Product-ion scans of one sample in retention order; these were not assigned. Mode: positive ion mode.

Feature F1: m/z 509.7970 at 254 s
{"mass": [86.099, 112.089, 115.091, 120.085, 129.106, 136.079, 158.120, 175.124, 183.116, 185.170, 211.113, 216.101, 228.140, 233.132, 261.124, 263.143, 305.167, 306.170, 360.230, 361.227, 405.731, 507.302], "rel": [25, 12, 16, 12, 11, 12, 72, 34, 13, 11, 11, 10, 10, 11, 10, 11, 39, 11, 77, 13, 12, 100]}

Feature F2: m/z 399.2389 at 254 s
{"mass": [70.067, 84.048, 86.100, 98.064, 101.073, 110.072, 116.073, 120.083, 126.057, 167.123, 169.137, 195.118, 197.131, 217.138, 226.121, 227.106, 245.132, 246.136, 294.186, 342.186, 343.192, 358.218], "rel": [32, 24, 19, 34, 18, 17, 100, 99, 20, 19, 52, 32, 69, 89, 24, 48, 62, 16, 33, 81, 19, 16]}

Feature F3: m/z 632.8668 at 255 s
{"mass": [86.098, 116.073, 155.085, 169.137, 181.100, 185.168, 197.133, 199.111, 209.097, 227.103, 280.171, 281.176, 302.157, 308.168, 326.176, 393.255, 439.264, 470.277, 556.290, 573.326, 629.810, 632.868], "rel": [31, 51, 37, 68, 46, 38, 51, 84, 100, 52, 72, 38, 29, 31, 35, 61, 39, 29, 30, 29, 39, 37]}

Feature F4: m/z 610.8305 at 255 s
{"mass": [70.068, 120.083, 129.104, 166.089, 169.137, 181.100, 197.131, 209.097, 217.138, 218.140, 226.159, 227.164, 245.132, 261.125, 263.143, 264.147, 320.167, 326.177, 371.214, 389.225, 489.245, 588.312], "rel": [18, 11, 14, 12, 11, 6, 10, 8, 64, 10, 44, 6, 24, 6, 100, 15, 6, 18, 5, 24, 7, 6]}

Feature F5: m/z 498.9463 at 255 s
{"mass": [70.067, 120.083, 121.087, 129.104, 141.105, 169.101, 186.127, 199.111, 217.138, 219.153, 220.156, 227.106, 245.133, 247.149, 258.150, 276.161, 316.171, 318.188, 326.177, 333.194, 461.279, 467.260], "rel": [9, 100, 8, 30, 14, 18, 15, 11, 21, 42, 7, 28, 12, 16, 6, 6, 6, 5, 12, 6, 9, 7]}

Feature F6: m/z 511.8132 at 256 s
{"mass": [70.068, 86.099, 112.090, 136.078, 185.169, 186.171, 213.163, 233.133, 235.147, 239.151, 261.127, 263.144, 295.171, 321.162, 360.200, 402.221, 405.737, 406.238, 419.247, 434.248, 437.259, 451.274], "rel": [22, 42, 11, 57, 90, 18, 20, 100, 28, 19, 57, 21, 17, 11, 11, 20, 64, 46, 17, 25, 18, 16]}

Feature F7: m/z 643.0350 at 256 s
{"mass": [86.099, 101.075, 127.090, 129.104, 136.078, 155.085, 173.131, 175.123, 181.102, 183.152, 211.147, 249.164, 266.120, 268.168, 277.159, 284.144, 310.218, 349.159, 351.209, 379.205, 464.760, 530.350], "rel": [25, 14, 14, 17, 100, 37, 20, 22, 13, 23, 17, 61, 15, 17, 19, 14, 15, 12, 24, 12, 22, 18]}

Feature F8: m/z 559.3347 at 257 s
{"mass": [72.084, 86.100, 183.118, 185.169, 186.173, 200.144, 213.165, 216.103, 226.088, 228.140, 244.099, 253.172, 305.168, 322.195, 327.210, 341.118, 357.185, 358.144, 435.282, 454.204, 471.231, 548.368], "rel": [13, 32, 8, 100, 12, 12, 34, 14, 9, 20, 43, 9, 14, 24, 8, 8, 11, 24, 21, 6, 12, 16]}

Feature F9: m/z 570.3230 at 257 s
{"mass": [120.084, 129.105, 141.107, 169.102, 169.137, 186.129, 197.133, 199.113, 217.139, 219.155, 220.156, 227.108, 245.135, 247.150, 279.178, 326.178, 376.234, 473.288, 474.290, 496.788, 497.292, 570.324], "rel": [100, 36, 14, 17, 18, 12, 19, 18, 48, 69, 12, 36, 30, 35, 12, 15, 21, 79, 20, 41, 24, 72]}

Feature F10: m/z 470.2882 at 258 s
{"mass": [70.069, 84.048, 84.084, 86.101, 102.058, 110.075, 125.076, 127.092, 129.106, 136.081, 159.096, 183.152, 226.158, 230.157, 231.131, 239.153, 256.153, 261.128, 272.184, 284.146, 431.941, 434.249], "rel": [18, 14, 23, 20, 14, 23, 20, 18, 100, 28, 20, 12, 19, 15, 32, 17, 36, 13, 13, 29, 13, 12]}

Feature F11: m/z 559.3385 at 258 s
{"mass": [72.085, 86.100, 175.124, 183.119, 185.171, 186.174, 200.146, 213.166, 216.104, 226.090, 228.141, 244.100, 253.174, 305.171, 322.197, 341.120, 357.189, 358.147, 435.286, 471.235, 515.345, 548.372], "rel": [17, 45, 8, 9, 100, 13, 16, 31, 16, 10, 22, 50, 11, 17, 24, 9, 10, 29, 22, 12, 7, 15]}

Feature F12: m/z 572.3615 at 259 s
{"mass": [70.069, 98.064, 120.085, 126.059, 169.139, 170.142, 195.119, 197.135, 198.138, 217.141, 245.136, 246.140, 279.179, 294.190, 342.192, 360.203, 376.235, 377.237, 473.290, 474.294, 475.296, 572.361], "rel": [5, 3, 7, 6, 29, 3, 4, 28, 3, 17, 16, 3, 14, 4, 6, 7, 33, 8, 100, 31, 5, 13]}

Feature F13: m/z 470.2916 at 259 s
{"mass": [84.084, 86.101, 102.058, 110.074, 125.074, 129.106, 133.091, 136.081, 159.099, 226.125, 226.158, 231.133, 233.137, 246.174, 251.163, 256.154, 261.130, 272.183, 284.149, 373.752, 382.265, 397.238], "rel": [11, 13, 14, 18, 16, 100, 10, 19, 22, 17, 12, 36, 19, 11, 19, 13, 11, 11, 27, 11, 12, 12]}

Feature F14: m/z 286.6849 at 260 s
{"mass": [70.069, 72.084, 86.100, 93.075, 98.064, 103.060, 120.085, 121.088, 126.059, 131.005, 132.107, 153.145, 167.123, 169.139, 170.141, 174.135, 180.109, 195.119, 197.135, 198.138, 217.141, 245.138], "rel": [36, 11, 20, 4, 28, 15, 100, 9, 21, 3, 10, 4, 11, 33, 4, 4, 13, 18, 26, 3, 19, 6]}

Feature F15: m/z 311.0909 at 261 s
{"mass": [92.053, 108.048, 110.064, 125.063, 127.054, 141.058, 154.066, 155.074, 156.017, 156.082, 157.020, 157.085, 173.065, 218.030, 230.087, 245.111, 311.091], "rel": [15, 30, 2, 3, 3, 4, 9, 9, 41, 100, 3, 7, 7, 9, 5, 13, 21]}

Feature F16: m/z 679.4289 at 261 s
{"mass": [70.069, 116.074, 120.085, 169.103, 183.157, 197.136, 211.151, 213.130, 214.134, 217.141, 219.158, 245.137, 246.140, 247.153, 263.147, 308.206, 316.176, 318.193, 360.203, 361.209, 431.245, 638.370], "rel": [3, 9, 7, 5, 3, 3, 4, 100, 11, 16, 5, 18, 4, 7, 7, 4, 4, 3, 15, 5, 6, 6]}

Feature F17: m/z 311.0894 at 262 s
{"mass": [92.053, 108.048, 110.063, 120.059, 125.062, 127.055, 141.057, 154.065, 155.073, 156.016, 156.081, 157.018, 157.085, 173.063, 218.029, 230.085, 245.110, 311.089], "rel": [16, 36, 2, 2, 3, 3, 4, 11, 8, 37, 100, 2, 6, 7, 8, 4, 10, 17]}

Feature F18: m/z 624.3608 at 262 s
{"mass": [86.100, 102.059, 156.106, 183.118, 200.145, 201.129, 202.132, 211.113, 228.141, 229.125, 230.128, 244.099, 305.169, 322.196, 324.200, 357.187, 358.146, 435.282, 471.233, 540.020, 548.370, 622.045], "rel": [14, 6, 6, 27, 6, 100, 11, 10, 13, 37, 5, 16, 6, 17, 6, 7, 7, 13, 6, 6, 10, 60]}

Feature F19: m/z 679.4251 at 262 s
{"mass": [70.069, 116.074, 120.083, 169.102, 197.134, 211.150, 213.129, 214.133, 217.139, 219.155, 245.133, 247.151, 263.146, 308.205, 360.202, 409.255, 431.240, 537.318, 620.356, 638.367, 639.367, 650.403], "rel": [4, 8, 4, 3, 3, 5, 100, 13, 10, 3, 10, 4, 4, 4, 7, 4, 3, 3, 3, 6, 2, 3]}

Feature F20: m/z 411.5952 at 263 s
{"mass": [84.048, 86.100, 102.058, 115.091, 119.052, 129.069, 129.106, 130.089, 136.080, 137.081, 193.100, 225.129, 225.175, 253.175, 258.117, 260.204, 288.212, 399.275], "rel": [6, 22, 6, 5, 5, 13, 5, 5, 100, 11, 32, 5, 5, 10, 4, 8, 8, 6]}

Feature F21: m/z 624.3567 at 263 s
{"mass": [86.099, 102.058, 156.107, 183.117, 201.128, 202.131, 211.112, 228.139, 229.123, 244.098, 305.166, 322.195, 324.198, 357.184, 358.143, 435.280, 471.230, 478.001, 540.017, 548.367, 558.028, 622.040], "rel": [10, 4, 3, 16, 59, 7, 6, 8, 19, 9, 4, 9, 3, 4, 5, 7, 3, 4, 11, 5, 4, 100]}

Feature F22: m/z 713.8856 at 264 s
{"mass": [130.053, 147.080, 155.087, 183.152, 212.111, 227.108, 244.134, 245.137, 246.137, 252.141, 261.128, 281.130, 299.138, 337.230, 338.232, 365.222, 384.231, 408.197, 412.224, 505.258, 609.350, 668.355], "rel": [3, 20, 2, 4, 3, 6, 100, 16, 3, 3, 3, 3, 4, 10, 2, 7, 2, 2, 2, 3, 3, 2]}

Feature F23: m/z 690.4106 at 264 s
{"mass": [70.068, 86.099, 116.072, 129.106, 183.152, 211.147, 213.128, 214.130, 308.201, 312.200, 376.229, 429.741, 473.282, 474.290, 478.276, 527.806, 620.348, 633.871, 634.370, 634.876, 647.402, 690.414], "rel": [6, 7, 8, 18, 10, 12, 100, 11, 9, 5, 5, 5, 17, 10, 4, 7, 4, 25, 26, 6, 5, 5]}

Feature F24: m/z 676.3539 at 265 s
{"mass": [70.068, 104.055, 120.083, 129.106, 166.090, 169.138, 181.101, 197.132, 201.110, 209.096, 213.128, 217.137, 226.160, 229.106, 245.133, 263.144, 264.147, 326.176, 376.178, 389.226, 633.352, 676.353], "rel": [9, 10, 12, 6, 12, 6, 8, 7, 7, 7, 30, 13, 24, 10, 10, 100, 18, 7, 17, 8, 5, 8]}

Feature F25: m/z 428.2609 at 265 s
{"mass": [70.068, 169.138, 171.116, 171.154, 181.103, 197.132, 199.111, 199.149, 263.146, 264.145, 270.184, 279.173, 280.171, 296.200, 297.206, 298.181, 299.184, 360.197, 369.258, 395.264, 397.253, 398.256], "rel": [24, 25, 32, 8, 7, 36, 50, 8, 41, 6, 11, 7, 19, 27, 7, 100, 16, 11, 22, 7, 53, 17]}

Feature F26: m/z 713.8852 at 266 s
{"mass": [86.099, 147.078, 183.154, 212.108, 213.129, 217.139, 244.134, 245.135, 266.134, 281.125, 299.144, 337.227, 365.224, 468.265, 535.778, 668.329, 695.327, 695.823], "rel": [7, 28, 6, 7, 6, 8, 100, 13, 7, 7, 8, 7, 10, 6, 5, 5, 8, 5]}

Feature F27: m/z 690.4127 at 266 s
{"mass": [86.099, 120.083, 126.059, 129.107, 183.153, 197.131, 211.148, 213.127, 214.132, 217.128, 263.142, 355.164, 473.286, 474.294, 633.866, 634.368, 634.871, 638.373, 646.898, 647.398, 687.354, 690.414], "rel": [7, 6, 6, 23, 12, 7, 11, 100, 12, 8, 8, 11, 13, 7, 24, 27, 7, 6, 10, 9, 7, 9]}

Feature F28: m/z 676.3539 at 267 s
{"mass": [70.068, 104.056, 120.083, 129.105, 166.091, 169.138, 181.100, 201.110, 209.097, 213.128, 214.131, 217.138, 226.160, 229.104, 245.132, 263.144, 264.148, 326.177, 376.177, 389.224, 536.298, 676.355], "rel": [13, 9, 11, 5, 11, 8, 9, 7, 8, 47, 5, 16, 23, 8, 9, 100, 15, 9, 13, 10, 5, 6]}

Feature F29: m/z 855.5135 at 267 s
{"mass": [197.132, 199.113, 199.150, 263.146, 296.203, 298.181, 299.188, 360.198, 361.201, 362.205, 369.256, 370.261, 395.273, 397.252, 398.257, 459.268, 468.330, 478.313, 496.324, 497.324, 593.379, 855.510], "rel": [5, 3, 2, 13, 6, 18, 3, 100, 23, 3, 5, 2, 4, 38, 10, 6, 8, 4, 41, 12, 4, 24]}

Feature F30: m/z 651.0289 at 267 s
{"mass": [70.068, 120.084, 121.086, 129.105, 141.105, 169.101, 186.128, 199.112, 217.137, 219.154, 220.157, 227.107, 244.097, 245.133, 247.149, 248.151, 316.174, 318.187, 326.178, 374.178, 544.974, 545.305], "rel": [7, 91, 9, 12, 17, 22, 6, 15, 40, 100, 16, 36, 7, 18, 51, 10, 6, 9, 18, 6, 8, 7]}

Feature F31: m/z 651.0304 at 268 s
{"mass": [70.069, 120.084, 121.088, 129.105, 141.106, 169.101, 186.128, 199.111, 217.138, 218.141, 219.154, 220.158, 227.107, 243.137, 244.096, 245.134, 247.149, 248.151, 316.172, 318.188, 326.178, 545.306], "rel": [6, 100, 8, 13, 17, 20, 8, 17, 36, 6, 84, 16, 38, 7, 6, 18, 48, 8, 6, 7, 18, 6]}

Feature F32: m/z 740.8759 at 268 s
{"mass": [70.067, 120.084, 166.091, 167.084, 185.096, 217.139, 218.140, 226.159, 233.100, 245.131, 261.095, 263.145, 264.145, 326.177, 326.213, 473.281, 588.315, 610.831, 611.332, 633.348, 714.397, 715.396], "rel": [7, 7, 8, 6, 7, 20, 5, 22, 28, 14, 10, 100, 22, 7, 10, 5, 9, 11, 9, 7, 14, 8]}

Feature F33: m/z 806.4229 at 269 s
{"mass": [120.084, 141.106, 169.101, 199.112, 227.107, 245.133, 265.160, 298.167, 316.171, 326.178, 327.181, 374.179, 413.225, 473.249, 491.260, 492.263, 542.271, 613.347, 638.331, 641.342, 642.346, 806.423], "rel": [6, 12, 23, 10, 45, 8, 10, 6, 12, 42, 6, 8, 6, 9, 80, 22, 12, 8, 13, 21, 9, 100]}

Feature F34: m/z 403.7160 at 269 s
{"mass": [86.100, 112.089, 115.090, 120.083, 121.087, 141.106, 155.122, 166.089, 169.101, 183.115, 199.114, 200.144, 217.139, 227.107, 245.133, 253.171, 259.159, 270.163, 270.195, 298.161, 316.173, 322.190], "rel": [11, 6, 5, 100, 10, 26, 10, 23, 21, 12, 9, 16, 17, 17, 10, 22, 8, 4, 5, 13, 5, 5]}

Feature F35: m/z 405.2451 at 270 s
{"mass": [86.099, 112.090, 113.111, 115.089, 120.083, 121.088, 141.105, 155.122, 166.090, 169.101, 183.116, 185.109, 200.144, 217.139, 227.106, 253.172, 259.161, 270.199, 298.159, 305.168, 313.162, 322.193], "rel": [19, 12, 7, 7, 100, 8, 27, 19, 27, 13, 13, 8, 24, 9, 8, 37, 12, 9, 7, 8, 8, 9]}

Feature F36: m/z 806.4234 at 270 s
{"mass": [120.084, 141.105, 169.101, 199.112, 227.107, 228.110, 245.132, 265.160, 316.171, 326.177, 327.181, 374.179, 413.226, 473.250, 491.260, 492.263, 542.270, 613.346, 638.329, 641.341, 642.344, 806.421], "rel": [8, 16, 25, 16, 62, 7, 11, 9, 15, 47, 10, 11, 7, 10, 93, 29, 13, 10, 12, 23, 8, 100]}

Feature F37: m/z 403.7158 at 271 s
{"mass": [86.099, 112.091, 115.091, 120.084, 121.088, 141.106, 155.122, 166.090, 169.102, 183.116, 199.109, 199.186, 200.143, 217.138, 227.108, 253.170, 254.178, 259.161, 270.199, 305.168, 313.161, 322.190], "rel": [17, 11, 6, 100, 9, 41, 21, 25, 13, 12, 7, 7, 20, 15, 8, 41, 7, 15, 8, 11, 8, 9]}

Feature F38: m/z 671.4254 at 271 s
{"mass": [70.068, 120.083, 126.058, 171.153, 195.116, 199.149, 217.138, 245.134, 279.176, 342.188, 360.199, 376.231, 377.234, 473.285, 474.288, 475.291], "rel": [2, 5, 3, 3, 3, 4, 8, 9, 7, 5, 6, 21, 4, 100, 31, 5]}

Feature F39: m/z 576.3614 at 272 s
{"mass": [70.068, 86.099, 150.061, 155.085, 169.137, 183.153, 199.112, 211.148, 227.108, 231.175, 245.133, 342.205, 342.712, 356.208, 390.737, 391.238, 404.734, 405.236, 410.259, 447.280, 455.274, 461.278], "rel": [20, 31, 40, 21, 17, 37, 23, 17, 31, 43, 20, 33, 18, 21, 59, 24, 100, 53, 18, 27, 30, 23]}

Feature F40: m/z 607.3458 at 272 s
{"mass": [70.069, 86.102, 120.083, 129.105, 133.063, 136.079, 155.082, 183.152, 185.166, 191.118, 213.092, 213.164, 217.140, 230.119, 231.119, 240.174, 245.132, 252.134, 279.143, 337.233, 365.226, 399.213], "rel": [6, 10, 20, 18, 7, 29, 12, 8, 21, 8, 9, 17, 10, 100, 8, 6, 10, 8, 6, 31, 15, 8]}

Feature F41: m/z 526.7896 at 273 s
{"mass": [86.099, 87.058, 102.058, 120.083, 157.065, 166.090, 171.082, 181.065, 185.059, 199.076, 200.144, 216.103, 226.086, 227.072, 228.138, 244.097, 253.171, 313.160, 358.144, 452.238, 469.265, 470.267], "rel": [44, 27, 58, 91, 51, 29, 35, 38, 28, 48, 59, 100, 41, 29, 24, 86, 63, 25, 30, 30, 76, 24]}

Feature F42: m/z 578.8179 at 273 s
{"mass": [70.068, 86.100, 133.034, 150.062, 169.138, 197.133, 199.112, 217.138, 227.107, 245.134, 249.132, 326.180, 342.189, 358.220, 404.735, 427.279, 441.258, 455.275, 472.300, 486.280, 554.343, 555.343], "rel": [31, 29, 28, 96, 42, 57, 67, 23, 100, 55, 38, 25, 47, 25, 49, 24, 26, 66, 26, 24, 47, 28]}

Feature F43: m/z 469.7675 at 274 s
{"mass": [84.047, 86.099, 102.058, 112.090, 120.084, 139.054, 157.063, 166.089, 181.064, 183.117, 185.107, 199.075, 200.144, 226.087, 244.098, 253.171, 259.159, 294.151, 305.168, 313.162, 435.281, 452.239], "rel": [26, 44, 29, 19, 100, 21, 16, 23, 35, 22, 18, 30, 26, 40, 26, 64, 28, 65, 18, 16, 17, 35]}

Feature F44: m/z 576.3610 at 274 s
{"mass": [70.068, 86.099, 133.034, 150.062, 169.137, 197.132, 199.112, 217.137, 227.107, 245.135, 249.131, 342.190, 358.219, 390.737, 404.734, 427.279, 441.260, 455.272, 472.303, 486.282, 554.343, 555.344], "rel": [32, 25, 29, 94, 50, 57, 60, 31, 100, 53, 33, 46, 29, 23, 47, 32, 32, 62, 23, 36, 42, 31]}

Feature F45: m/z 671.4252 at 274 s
{"mass": [70.068, 120.083, 126.057, 136.078, 171.153, 195.117, 199.148, 217.138, 226.125, 229.159, 245.134, 279.176, 326.212, 342.189, 360.197, 376.231, 377.228, 473.285, 474.288, 475.292, 661.821, 669.837], "rel": [3, 3, 3, 3, 3, 3, 2, 8, 3, 7, 7, 7, 7, 3, 6, 17, 5, 100, 28, 6, 2, 3]}

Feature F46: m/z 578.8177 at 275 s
{"mass": [70.069, 72.084, 120.084, 129.104, 133.035, 150.061, 169.138, 197.132, 199.112, 217.140, 227.107, 245.133, 249.131, 342.188, 358.220, 427.276, 441.257, 455.273, 472.300, 486.281, 554.348, 555.346], "rel": [30, 20, 26, 38, 20, 100, 44, 50, 64, 27, 91, 39, 34, 47, 41, 24, 33, 56, 22, 29, 39, 32]}

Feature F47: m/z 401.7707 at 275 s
{"mass": [70.068, 86.101, 110.075, 111.077, 132.104, 138.072, 161.112, 178.137, 183.153, 206.134, 211.148, 212.155, 223.160, 224.164, 234.129, 235.127, 251.155, 252.159, 297.147, 319.221, 330.197, 348.203], "rel": [21, 15, 96, 4, 10, 10, 4, 27, 26, 10, 20, 4, 100, 19, 5, 5, 98, 17, 6, 6, 8, 4]}

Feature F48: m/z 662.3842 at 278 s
{"mass": [197.130, 199.112, 245.119, 246.122, 296.202, 297.193, 298.182, 342.188, 345.721, 355.168, 369.257, 395.275, 397.252, 398.255, 427.281, 455.275, 472.298, 496.323, 497.323, 583.334, 584.335, 593.375], "rel": [6, 6, 100, 10, 5, 7, 16, 12, 4, 7, 4, 4, 23, 7, 4, 11, 4, 22, 7, 18, 6, 5]}

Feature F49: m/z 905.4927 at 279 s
{"mass": [217.136, 227.107, 245.135, 265.159, 268.171, 326.176, 327.182, 387.247, 471.227, 472.234, 473.250, 491.260, 492.260, 570.301, 638.332, 641.341, 735.383, 736.387, 737.390, 740.409, 741.416, 905.490], "rel": [23, 48, 22, 10, 19, 44, 9, 9, 13, 7, 8, 100, 26, 16, 7, 8, 62, 32, 6, 14, 6, 33]}

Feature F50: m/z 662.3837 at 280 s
{"mass": [120.085, 197.133, 199.111, 209.096, 245.118, 246.121, 296.207, 298.183, 342.189, 397.250, 398.257, 427.275, 455.274, 456.280, 468.327, 472.302, 496.322, 555.342, 583.335, 584.333, 593.372, 622.037], "rel": [6, 7, 6, 6, 100, 11, 7, 22, 11, 21, 8, 5, 8, 6, 5, 7, 20, 8, 18, 8, 5, 11]}

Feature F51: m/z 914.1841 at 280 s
{"mass": [136.078, 185.169, 213.164, 215.144, 216.147, 217.141, 230.116, 308.201, 316.193, 326.214, 340.166, 376.231, 391.239, 409.250, 519.300, 537.318, 594.364, 620.345, 638.361, 639.367, 852.498, 853.500], "rel": [9, 10, 11, 100, 13, 5, 7, 8, 12, 11, 9, 6, 8, 9, 4, 11, 4, 7, 23, 8, 15, 4]}

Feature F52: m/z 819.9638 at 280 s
{"mass": [115.089, 143.121, 198.128, 226.123, 244.135, 322.193, 355.168, 426.244, 435.280, 454.239, 525.275, 567.324, 624.344, 653.871, 662.412, 727.900, 728.402, 736.411, 736.912, 737.415, 737.915, 791.453], "rel": [7, 12, 12, 38, 10, 10, 35, 5, 6, 18, 7, 5, 8, 6, 7, 13, 8, 100, 78, 34, 9, 7]}

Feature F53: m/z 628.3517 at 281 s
{"mass": [120.084, 133.034, 150.062, 171.152, 199.112, 199.148, 227.107, 245.132, 249.132, 292.172, 326.176, 342.188, 358.219, 427.279, 455.272, 456.279, 472.301, 475.234, 486.281, 555.340, 583.335, 584.337], "rel": [16, 14, 47, 45, 34, 24, 66, 18, 24, 18, 16, 31, 12, 15, 43, 15, 20, 22, 14, 14, 100, 37]}

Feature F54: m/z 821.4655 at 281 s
{"mass": [115.089, 143.120, 198.127, 226.123, 227.127, 322.194, 355.168, 356.170, 357.181, 435.277, 454.238, 455.240, 525.281, 662.406, 727.902, 728.400, 736.412, 736.912, 737.417, 737.915, 738.422, 821.464], "rel": [7, 17, 16, 53, 8, 13, 50, 7, 6, 7, 21, 7, 7, 8, 14, 11, 100, 88, 46, 13, 6, 17]}

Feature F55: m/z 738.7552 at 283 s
{"mass": [70.069, 86.100, 136.079, 183.153, 185.168, 198.127, 211.148, 213.163, 217.137, 226.123, 229.159, 230.161, 245.133, 261.127, 324.235, 326.214, 327.216, 340.169, 341.168, 376.232, 441.314, 453.254], "rel": [4, 6, 16, 4, 15, 3, 7, 16, 10, 10, 45, 7, 5, 4, 4, 100, 18, 15, 3, 5, 8, 6]}

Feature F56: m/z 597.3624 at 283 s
{"mass": [86.099, 101.074, 116.073, 120.084, 129.105, 136.079, 191.121, 197.132, 199.112, 226.123, 227.108, 296.201, 297.193, 298.182, 342.188, 397.252, 398.256, 455.271, 496.324, 497.325, 583.338, 593.377], "rel": [34, 19, 59, 92, 49, 25, 19, 26, 25, 78, 47, 28, 26, 73, 47, 100, 23, 36, 100, 38, 29, 24]}

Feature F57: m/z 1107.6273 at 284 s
{"mass": [213.164, 229.159, 326.213, 327.216, 328.220, 340.168, 453.253, 778.462, 888.485, 944.528, 945.029, 945.528, 1107.629], "rel": [3, 13, 100, 18, 2, 4, 3, 3, 2, 5, 5, 3, 12]}

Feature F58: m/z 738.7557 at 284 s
{"mass": [70.069, 86.098, 126.057, 136.079, 183.152, 185.168, 198.128, 211.148, 213.164, 217.138, 226.123, 229.159, 230.162, 245.132, 261.129, 312.172, 326.214, 327.216, 340.168, 341.174, 453.251, 700.374], "rel": [4, 4, 4, 24, 5, 16, 3, 5, 17, 10, 13, 59, 8, 7, 5, 4, 100, 22, 18, 4, 6, 4]}

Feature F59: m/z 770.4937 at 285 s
{"mass": [171.152, 197.132, 199.148, 217.138, 245.133, 279.176, 298.218, 326.213, 342.188, 360.199, 376.230, 377.233, 395.272, 473.285, 474.288, 475.289, 572.355, 573.356, 770.495], "rel": [2, 2, 8, 2, 4, 3, 3, 3, 3, 3, 11, 3, 2, 100, 30, 5, 6, 2, 8]}

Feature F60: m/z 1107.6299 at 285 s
{"mass": [213.164, 229.159, 326.214, 327.217, 328.221, 340.167, 453.255, 778.461, 888.483, 944.525, 945.024, 945.525, 1107.627], "rel": [3, 11, 100, 16, 3, 3, 3, 2, 2, 4, 5, 2, 11]}

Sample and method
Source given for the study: food metagenome
Acquired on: maXis
Setting: solid material, frozen
Material: Cheese_cow_semi_hard_or_soft
Method: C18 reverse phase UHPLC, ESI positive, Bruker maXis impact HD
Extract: ethanol-water (19:1)
Dataset: GFOP - Food - Beverage - Data set 1
Keywords: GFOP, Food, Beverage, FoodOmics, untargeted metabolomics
